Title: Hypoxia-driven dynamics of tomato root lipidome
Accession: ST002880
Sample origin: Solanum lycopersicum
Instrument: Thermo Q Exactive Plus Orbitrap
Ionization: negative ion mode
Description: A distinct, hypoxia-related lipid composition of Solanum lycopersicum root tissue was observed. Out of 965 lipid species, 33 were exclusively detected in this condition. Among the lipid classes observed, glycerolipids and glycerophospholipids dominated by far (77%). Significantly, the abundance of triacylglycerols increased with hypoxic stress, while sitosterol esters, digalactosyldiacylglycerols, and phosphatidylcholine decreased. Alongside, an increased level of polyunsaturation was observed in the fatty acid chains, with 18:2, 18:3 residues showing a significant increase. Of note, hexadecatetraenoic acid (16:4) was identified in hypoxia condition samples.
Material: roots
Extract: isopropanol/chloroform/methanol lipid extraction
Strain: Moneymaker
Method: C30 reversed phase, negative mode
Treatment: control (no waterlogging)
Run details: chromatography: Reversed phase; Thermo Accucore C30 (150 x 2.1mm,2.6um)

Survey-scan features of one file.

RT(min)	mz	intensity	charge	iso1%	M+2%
18.77	523.5095	5.6e4	-	-	-
18.79	112.9804	2.3e5	-	-	-
18.79	927.7197	1.1e5	1	46	-
18.79	111.0074	7.9e4	-	-	-
18.82	609.5577	2.9e5	1	43	11
18.82	677.5446	1.4e5	1	50	-
18.82	723.5350	1.4e5	1	52	-
18.85	114.9327	5.0e5	-	-	-
18.85	112.9450	1.9e5	-	-	-
18.87	158.8920	7.8e4	-	-	-
18.87	158.9818	6.5e4	-	-	-
18.90	133.9223	5.6e5	-	-	-
18.90	100.9245	4.0e5	-	-	-
18.90	765.5288	3.7e5	1	57	-
18.90	874.6627	3.4e5	1	53	19
18.90	115.9235	1.2e5	-	-	-
18.90	811.5193	9.0e4	-	-	-
18.90	115.9405	8.3e4	-	-	-
18.90	146.9379	5.8e4	-	-	-
18.93	319.8727	5.6e4	-	-	-
18.93	410.8426	5.4e4	-	-	-
18.95	782.5706	3.3e5	1	50	16
18.98	159.0407	6.8e4	-	-	-
18.98	695.5279	6.6e4	-	-	-
19.01	146.9221	2.6e5	-	-	-
19.01	115.9601	9.7e4	-	-	-
19.03	159.0390	7.9e4	-	-	-
19.06	946.6906	4.5e5	1	67	23
19.06	728.5235	1.4e5	1	52	-
19.06	115.8797	8.4e4	-	-	-
19.06	112.9976	7.9e4	-	-	-
19.09	112.9803	2.2e5	-	-	-
19.09	956.6126	9.6e4	1	76	-
19.09	910.6230	7.5e4	1	63	-
19.11	796.5865	1.5e5	1	54	-
19.11	127.0387	1.1e5	-	-	-
19.11	540.3123	6.2e4	-	-	-
19.14	133.9223	5.3e5	-	-	-
19.14	115.9152	1.0e5	-	-	-
19.14	116.9683	5.9e4	-	-	-
